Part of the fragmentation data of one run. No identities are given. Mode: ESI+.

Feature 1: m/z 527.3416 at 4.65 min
89.061 -> 3;
101.060 -> 3;
133.085 -> 4;
171.138 -> 100;
171.171 -> 2;
172.141 -> 12;
177.110 -> 2;
189.112 -> 2;
195.123 -> 2;
527.343 -> 18

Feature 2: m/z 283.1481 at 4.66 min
163.030 -> 3;
167.065 -> 4;
171.138 -> 24;
189.043 -> 5;
198.090 -> 4;
207.053 -> 6;
219.052 -> 5;
220.094 -> 17;
233.073 -> 4;
251.079 -> 3;
261.136 -> 6;
263.081 -> 8;
264.087 -> 3;
283.148 -> 100

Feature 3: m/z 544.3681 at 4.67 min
89.058 -> 3;
133.086 -> 4;
145.087 -> 4;
171.138 -> 100;
172.143 -> 11;
177.112 -> 3;
189.112 -> 4;
333.219 -> 2;
527.343 -> 70;
528.347 -> 18;
529.346 -> 7;
544.367 -> 43

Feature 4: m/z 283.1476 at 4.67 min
171.138 -> 36;
176.069 -> 3;
189.046 -> 4;
190.043 -> 4;
198.088 -> 7;
206.916 -> 3;
207.056 -> 8;
211.097 -> 6;
220.093 -> 27;
237.063 -> 4;
240.230 -> 4;
263.079 -> 12;
263.898 -> 3;
283.147 -> 100

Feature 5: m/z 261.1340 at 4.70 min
145.046 -> 2;
154.058 -> 5;
163.033 -> 2;
167.063 -> 8;
171.137 -> 22;
172.138 -> 3;
198.082 -> 19;
199.087 -> 3;
207.053 -> 3;
219.052 -> 15;
237.078 -> 3;
251.075 -> 2;
251.935 -> 3;
261.133 -> 100

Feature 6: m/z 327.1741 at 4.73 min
171.138 -> 25;
189.083 -> 3;
198.084 -> 5;
211.093 -> 4;
219.054 -> 4;
233.104 -> 5;
242.113 -> 4;
255.133 -> 5;
263.081 -> 8;
264.122 -> 13;
289.095 -> 5;
307.103 -> 10;
308.099 -> 4;
327.176 -> 100

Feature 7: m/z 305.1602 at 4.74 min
167.065 -> 8;
171.138 -> 18;
176.069 -> 3;
189.041 -> 4;
189.078 -> 7;
207.051 -> 3;
211.093 -> 6;
219.052 -> 7;
220.096 -> 4;
233.069 -> 3;
233.101 -> 2;
242.108 -> 17;
263.082 -> 6;
305.161 -> 100

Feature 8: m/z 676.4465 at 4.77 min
89.061 -> 5;
101.059 -> 9;
133.086 -> 21;
145.084 -> 5;
171.138 -> 99;
172.141 -> 11;
177.109 -> 9;
189.109 -> 6;
233.139 -> 3;
239.140 -> 3;
456.704 -> 2;
659.422 -> 43;
660.428 -> 12;
676.447 -> 100

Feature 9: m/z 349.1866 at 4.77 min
171.137 -> 20;
197.075 -> 2;
211.093 -> 3;
233.105 -> 8;
255.117 -> 6;
256.119 -> 2;
263.079 -> 9;
277.133 -> 7;
286.135 -> 12;
289.215 -> 4;
307.117 -> 2;
327.172 -> 3;
333.124 -> 4;
349.187 -> 100

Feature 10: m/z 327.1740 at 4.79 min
167.065 -> 9;
171.138 -> 18;
172.144 -> 2;
189.078 -> 4;
211.092 -> 4;
219.054 -> 3;
233.115 -> 3;
251.086 -> 3;
255.115 -> 9;
263.078 -> 8;
264.121 -> 4;
305.163 -> 3;
307.106 -> 8;
327.173 -> 100

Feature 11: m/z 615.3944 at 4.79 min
89.059 -> 4;
133.086 -> 8;
145.088 -> 2;
146.086 -> 2;
171.138 -> 100;
172.142 -> 13;
173.142 -> 2;
177.111 -> 5;
189.110 -> 4;
195.120 -> 2;
274.858 -> 2;
303.221 -> 2;
571.364 -> 2;
615.399 -> 28

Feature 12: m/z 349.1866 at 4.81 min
127.111 -> 5;
167.067 -> 8;
171.138 -> 23;
189.043 -> 8;
189.074 -> 14;
211.092 -> 28;
233.065 -> 6;
233.101 -> 13;
255.119 -> 13;
263.077 -> 11;
286.140 -> 6;
289.097 -> 6;
307.111 -> 11;
349.188 -> 100

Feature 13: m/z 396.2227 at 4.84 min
87.043 -> 18;
89.066 -> 12;
127.113 -> 12;
171.138 -> 34;
198.087 -> 12;
240.090 -> 13;
293.903 -> 12;
297.906 -> 16;
320.895 -> 13;
393.360 -> 14;
393.714 -> 41;
394.223 -> 16;
394.720 -> 15;
396.220 -> 100

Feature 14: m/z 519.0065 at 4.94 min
180.104 -> 14;
229.916 -> 19;
249.924 -> 13;
321.927 -> 16;
473.903 -> 13;
484.967 -> 17;
498.494 -> 49;
498.988 -> 28;
499.288 -> 18;
499.505 -> 19;
507.496 -> 100;
508.004 -> 14;
516.504 -> 20;
517.300 -> 72

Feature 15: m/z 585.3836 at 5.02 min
117.094 -> 58;
133.090 -> 55;
171.138 -> 100;
171.183 -> 41;
200.040 -> 45;
200.171 -> 41;
290.259 -> 41;
350.870 -> 43;
381.453 -> 43;
471.826 -> 54;
488.372 -> 41;
497.737 -> 42;
525.306 -> 55;
530.340 -> 43

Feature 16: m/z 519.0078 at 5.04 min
131.071 -> 16;
176.035 -> 16;
177.112 -> 25;
199.172 -> 21;
248.919 -> 17;
354.926 -> 19;
364.125 -> 16;
386.473 -> 20;
395.482 -> 24;
498.498 -> 34;
502.080 -> 19;
507.502 -> 100;
510.005 -> 36;
519.002 -> 25

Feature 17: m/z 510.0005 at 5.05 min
85.041 -> 15;
103.076 -> 42;
133.087 -> 17;
238.960 -> 15;
311.968 -> 15;
416.499 -> 16;
433.940 -> 17;
477.283 -> 18;
488.374 -> 17;
498.495 -> 84;
498.561 -> 17;
499.483 -> 14;
507.499 -> 100;
508.012 -> 48

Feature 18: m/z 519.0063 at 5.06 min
133.088 -> 14;
177.103 -> 12;
199.167 -> 9;
205.924 -> 9;
259.152 -> 14;
266.955 -> 12;
299.932 -> 9;
301.857 -> 10;
450.328 -> 12;
454.935 -> 9;
498.499 -> 62;
503.449 -> 10;
507.495 -> 100;
508.510 -> 9

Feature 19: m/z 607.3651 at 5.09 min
162.077 -> 5;
236.156 -> 5;
267.175 -> 3;
332.860 -> 4;
360.361 -> 4;
372.121 -> 4;
385.229 -> 4;
388.954 -> 4;
424.820 -> 3;
536.978 -> 5;
541.784 -> 6;
598.358 -> 3;
605.356 -> 4;
607.362 -> 100

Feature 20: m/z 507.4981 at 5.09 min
102.092 -> 21;
103.082 -> 21;
109.100 -> 31;
177.111 -> 21;
199.107 -> 24;
205.140 -> 32;
215.124 -> 26;
299.927 -> 22;
341.886 -> 22;
399.838 -> 22;
455.481 -> 27;
498.492 -> 53;
498.587 -> 28;
507.491 -> 100

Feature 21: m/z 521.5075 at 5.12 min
230.121 -> 13;
298.097 -> 12;
359.858 -> 14;
404.495 -> 13;
426.162 -> 13;
436.848 -> 14;
442.493 -> 15;
454.929 -> 14;
498.491 -> 51;
498.994 -> 36;
507.497 -> 100;
507.993 -> 13;
516.495 -> 17;
519.315 -> 15

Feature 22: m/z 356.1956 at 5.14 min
101.060 -> 22;
119.087 -> 22;
154.017 -> 27;
195.103 -> 19;
204.084 -> 47;
205.093 -> 34;
249.065 -> 25;
270.117 -> 25;
279.126 -> 32;
316.156 -> 26;
328.965 -> 22;
341.250 -> 21;
344.406 -> 20;
356.199 -> 100

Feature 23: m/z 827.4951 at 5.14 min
321.901 -> 8;
327.221 -> 7;
341.196 -> 6;
365.256 -> 6;
561.928 -> 6;
579.223 -> 6;
583.955 -> 6;
605.215 -> 6;
647.335 -> 6;
666.655 -> 7;
688.696 -> 7;
755.439 -> 7;
825.965 -> 29;
827.504 -> 100

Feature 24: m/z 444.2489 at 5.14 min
101.060 -> 46;
155.140 -> 22;
185.023 -> 24;
228.973 -> 21;
245.189 -> 21;
289.941 -> 25;
323.162 -> 34;
367.186 -> 31;
370.829 -> 28;
392.763 -> 24;
407.022 -> 27;
428.228 -> 29;
441.359 -> 25;
444.254 -> 100

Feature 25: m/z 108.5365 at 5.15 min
79.018 -> 47;
95.011 -> 26;
97.028 -> 100;
98.016 -> 40;
99.858 -> 8

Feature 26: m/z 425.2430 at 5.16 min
133.084 -> 21;
199.168 -> 33;
277.126 -> 12;
287.163 -> 13;
300.901 -> 13;
320.803 -> 14;
321.004 -> 14;
348.845 -> 15;
369.865 -> 16;
383.652 -> 17;
386.884 -> 13;
389.850 -> 11;
422.728 -> 14;
425.244 -> 100

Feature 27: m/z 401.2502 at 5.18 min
155.141 -> 6;
175.029 -> 6;
189.075 -> 6;
199.173 -> 13;
200.176 -> 9;
248.112 -> 5;
293.926 -> 6;
301.309 -> 7;
302.903 -> 6;
315.156 -> 7;
332.849 -> 8;
334.174 -> 6;
390.199 -> 8;
401.248 -> 100

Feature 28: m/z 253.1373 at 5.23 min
145.018 -> 14;
154.059 -> 21;
176.068 -> 69;
199.166 -> 17;
200.177 -> 19;
205.136 -> 20;
207.055 -> 11;
207.913 -> 17;
216.168 -> 12;
216.939 -> 11;
219.062 -> 24;
231.133 -> 12;
234.950 -> 69;
253.137 -> 100

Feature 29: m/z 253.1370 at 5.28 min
154.058 -> 35;
176.069 -> 51;
177.072 -> 9;
189.047 -> 9;
199.166 -> 34;
205.117 -> 9;
208.101 -> 8;
212.915 -> 9;
216.920 -> 8;
231.137 -> 8;
233.931 -> 9;
234.948 -> 14;
237.065 -> 9;
253.138 -> 100

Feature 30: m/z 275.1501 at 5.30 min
95.079 -> 3;
132.046 -> 3;
190.078 -> 2;
197.074 -> 3;
198.081 -> 34;
199.080 -> 10;
199.169 -> 19;
200.039 -> 3;
219.060 -> 8;
225.070 -> 3;
237.062 -> 9;
263.079 -> 13;
270.917 -> 4;
275.150 -> 100

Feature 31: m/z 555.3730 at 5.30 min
133.088 -> 4;
189.111 -> 3;
199.169 -> 100;
200.172 -> 13;
201.180 -> 2;
555.374 -> 17

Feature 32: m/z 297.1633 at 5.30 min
145.050 -> 4;
154.057 -> 7;
163.027 -> 4;
167.065 -> 4;
189.077 -> 5;
199.168 -> 24;
200.178 -> 6;
211.090 -> 12;
219.052 -> 10;
220.094 -> 26;
221.091 -> 4;
251.078 -> 8;
263.080 -> 10;
297.164 -> 100

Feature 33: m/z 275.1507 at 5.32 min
119.000 -> 4;
163.035 -> 7;
167.064 -> 5;
175.028 -> 5;
189.084 -> 4;
198.081 -> 16;
199.172 -> 27;
200.224 -> 4;
212.915 -> 5;
219.057 -> 7;
237.069 -> 4;
257.244 -> 5;
263.081 -> 8;
275.149 -> 100

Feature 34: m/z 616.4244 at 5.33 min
101.061 -> 4;
133.088 -> 7;
145.085 -> 6;
189.110 -> 5;
195.129 -> 3;
199.169 -> 100;
200.173 -> 8;
505.257 -> 4;
511.344 -> 4;
590.739 -> 3;
599.402 -> 58;
600.402 -> 18;
601.405 -> 4;
616.427 -> 64

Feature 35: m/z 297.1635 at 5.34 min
167.064 -> 6;
189.076 -> 9;
198.081 -> 2;
199.167 -> 31;
200.175 -> 3;
207.055 -> 5;
211.088 -> 4;
212.096 -> 4;
219.049 -> 3;
220.094 -> 16;
237.062 -> 3;
246.773 -> 2;
263.080 -> 5;
297.164 -> 100

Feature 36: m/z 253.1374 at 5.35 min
131.002 -> 4;
145.037 -> 4;
149.101 -> 3;
167.065 -> 4;
176.069 -> 49;
199.171 -> 17;
200.174 -> 4;
201.050 -> 4;
205.922 -> 5;
216.932 -> 5;
219.053 -> 6;
233.068 -> 4;
234.944 -> 6;
253.138 -> 100

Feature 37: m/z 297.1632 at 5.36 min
154.055 -> 3;
167.064 -> 6;
193.044 -> 3;
197.073 -> 3;
198.083 -> 3;
199.167 -> 19;
200.169 -> 2;
211.090 -> 8;
219.053 -> 3;
220.095 -> 14;
251.080 -> 3;
263.082 -> 7;
275.163 -> 3;
297.163 -> 100

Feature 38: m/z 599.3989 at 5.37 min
89.058 -> 4;
101.060 -> 4;
131.070 -> 2;
133.086 -> 10;
145.086 -> 13;
177.113 -> 8;
189.111 -> 8;
199.169 -> 100;
200.171 -> 9;
295.168 -> 3;
319.178 -> 3;
331.243 -> 3;
533.329 -> 2;
599.403 -> 40

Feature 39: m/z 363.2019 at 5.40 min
167.065 -> 10;
189.040 -> 8;
189.077 -> 6;
199.173 -> 13;
219.055 -> 5;
233.067 -> 9;
233.104 -> 20;
255.116 -> 9;
263.079 -> 14;
277.130 -> 9;
286.134 -> 10;
341.194 -> 5;
351.127 -> 9;
363.204 -> 100

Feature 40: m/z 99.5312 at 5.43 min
83.795 -> 4;
88.025 -> 22;
90.526 -> 23;
97.030 -> 24;
99.531 -> 100

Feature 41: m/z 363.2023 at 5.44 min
153.069 -> 9;
154.933 -> 9;
167.059 -> 7;
189.043 -> 15;
199.167 -> 17;
207.051 -> 7;
211.089 -> 26;
246.075 -> 7;
263.081 -> 11;
277.134 -> 16;
301.903 -> 9;
303.112 -> 7;
333.119 -> 8;
363.203 -> 100

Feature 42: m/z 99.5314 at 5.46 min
75.933 -> 7;
88.021 -> 100;
97.032 -> 13

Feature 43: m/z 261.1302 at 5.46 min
84.026 -> 2;
85.106 -> 11;
161.135 -> 11;
174.071 -> 12;
222.926 -> 9;
233.063 -> 11;
261.129 -> 100

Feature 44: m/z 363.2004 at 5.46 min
129.103 -> 16;
174.081 -> 19;
189.080 -> 14;
190.955 -> 13;
192.953 -> 13;
234.115 -> 13;
244.135 -> 12;
255.115 -> 14;
281.852 -> 15;
308.850 -> 11;
343.129 -> 11;
360.149 -> 16;
360.942 -> 12;
363.204 -> 100

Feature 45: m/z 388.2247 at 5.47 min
165.921 -> 52;
199.174 -> 100;
265.888 -> 58;
269.924 -> 80;
281.884 -> 58;
292.909 -> 47;
316.851 -> 73;
329.888 -> 63;
332.864 -> 39;
334.857 -> 51;
336.943 -> 55;
350.860 -> 72;
358.845 -> 49;
359.142 -> 65

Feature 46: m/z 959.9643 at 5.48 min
314.136 -> 8;
329.279 -> 12;
364.870 -> 9;
498.062 -> 8;
546.759 -> 11;
565.404 -> 9;
788.680 -> 12;
789.063 -> 8;
870.574 -> 9;
904.933 -> 9;
907.112 -> 12;
912.819 -> 8;
941.987 -> 9;
959.965 -> 100

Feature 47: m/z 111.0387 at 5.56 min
74.931 -> 33;
74.974 -> 67;
75.945 -> 37;
79.017 -> 66;
88.021 -> 100;
96.007 -> 13;
99.013 -> 66;
100.032 -> 96;
106.034 -> 70;
108.018 -> 92

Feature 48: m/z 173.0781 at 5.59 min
114.018 -> 3;
126.988 -> 12;
133.976 -> 15;
137.965 -> 12;
154.957 -> 18;
173.077 -> 100

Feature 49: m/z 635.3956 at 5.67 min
87.079 -> 9;
195.135 -> 11;
275.014 -> 6;
281.160 -> 8;
363.037 -> 6;
391.227 -> 7;
406.328 -> 7;
411.365 -> 7;
439.242 -> 9;
532.122 -> 8;
559.005 -> 9;
580.786 -> 7;
633.399 -> 5;
635.400 -> 100

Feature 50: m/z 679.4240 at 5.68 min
260.161 -> 12;
277.102 -> 16;
338.170 -> 13;
418.838 -> 13;
459.941 -> 18;
465.825 -> 11;
500.801 -> 14;
504.822 -> 12;
541.135 -> 17;
549.728 -> 12;
622.274 -> 11;
648.519 -> 12;
677.403 -> 25;
679.430 -> 100

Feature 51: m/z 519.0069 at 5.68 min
230.932 -> 12;
247.931 -> 14;
338.806 -> 17;
362.206 -> 14;
378.995 -> 13;
395.978 -> 14;
425.496 -> 14;
459.317 -> 20;
489.474 -> 13;
498.499 -> 48;
507.498 -> 100;
508.012 -> 18;
509.998 -> 17;
517.297 -> 34

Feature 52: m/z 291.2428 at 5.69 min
112.113 -> 13;
149.145 -> 16;
157.083 -> 17;
201.039 -> 15;
203.867 -> 22;
205.192 -> 20;
218.888 -> 13;
235.881 -> 13;
261.911 -> 15;
272.251 -> 16;
278.918 -> 21;
289.137 -> 13;
289.173 -> 14;
291.239 -> 100

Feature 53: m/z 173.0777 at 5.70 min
112.462 -> 17;
155.987 -> 14;
173.078 -> 100

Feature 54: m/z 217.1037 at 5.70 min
93.068 -> 11;
99.010 -> 2;
115.021 -> 15;
127.006 -> 9;
174.976 -> 9;
176.987 -> 14;
194.997 -> 9;
199.961 -> 17;
200.922 -> 25;
217.104 -> 100

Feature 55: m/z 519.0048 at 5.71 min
97.067 -> 12;
287.104 -> 11;
383.856 -> 9;
395.486 -> 18;
433.951 -> 10;
498.490 -> 44;
498.570 -> 11;
502.317 -> 12;
507.494 -> 100;
508.005 -> 12;
509.949 -> 14;
516.511 -> 14;
517.277 -> 11;
517.305 -> 13

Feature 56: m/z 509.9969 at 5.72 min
95.013 -> 20;
189.166 -> 25;
312.965 -> 24;
323.893 -> 32;
375.186 -> 22;
442.492 -> 22;
451.483 -> 35;
451.994 -> 21;
472.806 -> 24;
489.237 -> 23;
498.493 -> 68;
498.697 -> 20;
507.498 -> 100;
507.996 -> 23

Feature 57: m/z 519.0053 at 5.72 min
203.911 -> 22;
207.060 -> 26;
342.931 -> 22;
364.175 -> 19;
446.846 -> 20;
450.475 -> 22;
480.478 -> 20;
498.498 -> 100;
507.497 -> 82;
508.001 -> 42;
516.499 -> 65;
516.803 -> 21;
517.000 -> 19;
517.291 -> 68

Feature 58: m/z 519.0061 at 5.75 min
202.106 -> 25;
215.177 -> 23;
247.932 -> 32;
281.112 -> 22;
347.157 -> 35;
395.482 -> 30;
446.814 -> 27;
455.979 -> 26;
498.499 -> 64;
499.002 -> 23;
507.497 -> 100;
507.650 -> 27;
508.003 -> 50;
517.289 -> 45

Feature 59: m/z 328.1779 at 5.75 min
147.122 -> 61;
166.986 -> 43;
234.900 -> 64;
236.867 -> 43;
259.155 -> 53;
266.191 -> 41;
272.889 -> 41;
284.185 -> 59;
301.157 -> 41;
302.198 -> 47;
303.203 -> 42;
308.907 -> 100;
319.169 -> 67;
326.345 -> 83

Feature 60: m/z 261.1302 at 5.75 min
77.925 -> 2;
170.960 -> 10;
177.089 -> 11;
184.102 -> 8;
192.082 -> 10;
212.920 -> 3;
244.946 -> 2;
261.130 -> 100

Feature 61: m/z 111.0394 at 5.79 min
79.019 -> 52;
87.003 -> 9;
88.024 -> 27;
90.019 -> 30;
96.006 -> 40;
97.030 -> 100;
100.012 -> 28;
101.078 -> 15;
101.923 -> 5

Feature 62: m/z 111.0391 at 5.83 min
81.519 -> 36;
87.005 -> 40;
87.506 -> 16;
90.519 -> 41;
92.943 -> 55;
96.507 -> 46;
99.531 -> 100;
108.538 -> 32

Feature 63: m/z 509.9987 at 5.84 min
189.126 -> 12;
321.104 -> 15;
338.095 -> 12;
352.702 -> 12;
402.120 -> 19;
460.495 -> 17;
474.756 -> 17;
498.495 -> 37;
498.682 -> 15;
498.992 -> 23;
507.496 -> 100;
507.690 -> 18;
507.993 -> 23;
509.999 -> 13

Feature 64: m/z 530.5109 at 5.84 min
244.879 -> 19;
379.960 -> 17;
387.241 -> 19;
404.491 -> 18;
456.792 -> 23;
472.026 -> 21;
474.331 -> 17;
498.489 -> 100;
505.771 -> 21;
507.495 -> 20;
517.015 -> 17;
519.009 -> 18;
519.500 -> 20;
528.109 -> 20

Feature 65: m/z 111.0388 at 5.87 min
79.018 -> 100

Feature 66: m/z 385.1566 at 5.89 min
133.065 -> 26;
163.146 -> 25;
203.911 -> 26;
225.161 -> 28;
241.145 -> 23;
267.160 -> 22;
287.193 -> 68;
305.203 -> 46;
313.878 -> 24;
322.893 -> 20;
365.981 -> 21;
367.142 -> 96;
369.130 -> 25;
385.155 -> 100

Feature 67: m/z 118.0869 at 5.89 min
100.022 -> 11;
118.086 -> 100

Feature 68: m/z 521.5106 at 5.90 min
170.022 -> 26;
177.088 -> 31;
228.212 -> 25;
342.934 -> 30;
371.280 -> 28;
395.480 -> 41;
433.937 -> 30;
451.992 -> 25;
465.300 -> 28;
498.490 -> 32;
501.290 -> 26;
507.503 -> 100;
507.988 -> 33;
516.516 -> 25

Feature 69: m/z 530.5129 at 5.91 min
262.913 -> 32;
321.930 -> 34;
325.915 -> 32;
330.966 -> 40;
355.176 -> 28;
358.199 -> 29;
379.263 -> 34;
380.866 -> 32;
388.862 -> 30;
413.270 -> 28;
417.173 -> 27;
498.494 -> 100;
519.321 -> 48;
519.502 -> 40

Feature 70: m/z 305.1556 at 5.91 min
119.866 -> 3;
275.140 -> 12;
285.275 -> 11;
287.050 -> 17;
295.110 -> 16;
303.132 -> 13;
305.156 -> 100

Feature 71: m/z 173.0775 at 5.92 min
130.808 -> 5;
148.045 -> 6;
160.502 -> 4;
173.078 -> 100

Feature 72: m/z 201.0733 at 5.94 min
99.081 -> 7;
163.954 -> 24;
178.952 -> 14;
201.073 -> 100

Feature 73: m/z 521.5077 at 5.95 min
89.065 -> 16;
184.074 -> 14;
283.175 -> 13;
312.957 -> 16;
405.487 -> 12;
423.135 -> 14;
442.280 -> 12;
451.491 -> 22;
498.492 -> 100;
499.008 -> 17;
507.496 -> 90;
507.996 -> 54;
509.720 -> 12;
519.001 -> 13

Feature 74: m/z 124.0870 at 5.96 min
84.966 -> 36;
124.087 -> 100

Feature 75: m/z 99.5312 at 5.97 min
79.020 -> 78;
88.023 -> 58;
97.029 -> 100

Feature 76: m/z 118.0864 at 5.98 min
100.022 -> 10;
118.086 -> 100

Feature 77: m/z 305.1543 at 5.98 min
194.904 -> 16;
213.929 -> 7;
216.153 -> 12;
268.912 -> 16;
285.274 -> 12;
286.113 -> 13;
298.016 -> 6;
303.289 -> 12;
305.154 -> 100

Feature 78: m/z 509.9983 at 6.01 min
170.974 -> 31;
291.931 -> 37;
312.289 -> 38;
328.031 -> 30;
395.468 -> 32;
414.873 -> 38;
433.946 -> 32;
451.501 -> 34;
467.101 -> 48;
472.982 -> 34;
498.505 -> 35;
504.507 -> 33;
504.849 -> 34;
507.496 -> 100

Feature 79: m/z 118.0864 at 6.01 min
116.009 -> 30;
118.087 -> 100

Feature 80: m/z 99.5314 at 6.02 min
83.021 -> 6;
88.023 -> 24;
90.526 -> 100;
91.027 -> 35;
97.531 -> 29

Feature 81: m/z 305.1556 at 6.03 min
174.973 -> 7;
198.094 -> 11;
211.038 -> 12;
257.892 -> 8;
272.886 -> 6;
276.987 -> 6;
302.691 -> 2;
303.155 -> 10;
305.157 -> 100

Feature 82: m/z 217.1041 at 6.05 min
157.080 -> 9;
175.080 -> 12;
211.987 -> 8;
217.106 -> 100

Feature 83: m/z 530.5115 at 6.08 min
95.010 -> 25;
171.136 -> 24;
268.916 -> 29;
365.090 -> 36;
385.917 -> 23;
404.487 -> 25;
436.933 -> 22;
451.480 -> 29;
498.495 -> 32;
498.985 -> 27;
499.498 -> 22;
507.504 -> 100;
519.510 -> 38;
527.252 -> 27

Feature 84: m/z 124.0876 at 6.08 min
83.063 -> 11;
87.986 -> 9;
107.003 -> 11;
107.948 -> 11;
124.086 -> 100

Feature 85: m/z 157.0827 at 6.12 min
97.992 -> 12;
119.960 -> 10;
145.995 -> 3;
146.080 -> 16;
157.085 -> 100

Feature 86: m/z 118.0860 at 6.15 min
115.503 -> 24;
118.089 -> 100

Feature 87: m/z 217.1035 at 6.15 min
105.035 -> 6;
145.016 -> 5;
195.006 -> 10;
215.019 -> 5;
217.106 -> 100

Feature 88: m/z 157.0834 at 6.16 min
132.979 -> 8;
157.084 -> 100

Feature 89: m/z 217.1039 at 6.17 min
125.961 -> 11;
201.982 -> 11;
217.104 -> 100

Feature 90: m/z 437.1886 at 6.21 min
177.012 -> 8;
234.943 -> 10;
267.245 -> 7;
327.883 -> 8;
352.781 -> 7;
365.155 -> 9;
375.236 -> 20;
375.270 -> 7;
383.212 -> 8;
401.161 -> 21;
419.178 -> 81;
420.178 -> 27;
435.156 -> 7;
437.187 -> 100

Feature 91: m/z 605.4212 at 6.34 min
250.901 -> 6;
277.059 -> 7;
289.214 -> 6;
363.804 -> 6;
426.837 -> 8;
433.212 -> 6;
439.845 -> 7;
452.885 -> 6;
461.312 -> 7;
505.810 -> 13;
506.821 -> 7;
551.105 -> 7;
603.612 -> 8;
605.423 -> 100

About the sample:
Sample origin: Homo sapiens
Instrument: maXis
Material: facial skin swab
Method: C18 reverse phase, ESI positive, maXis
Clinical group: healthy
Extract: ethanol-water 1:1
Title: Shiseido skin samples
Keywords: skin, beauty products
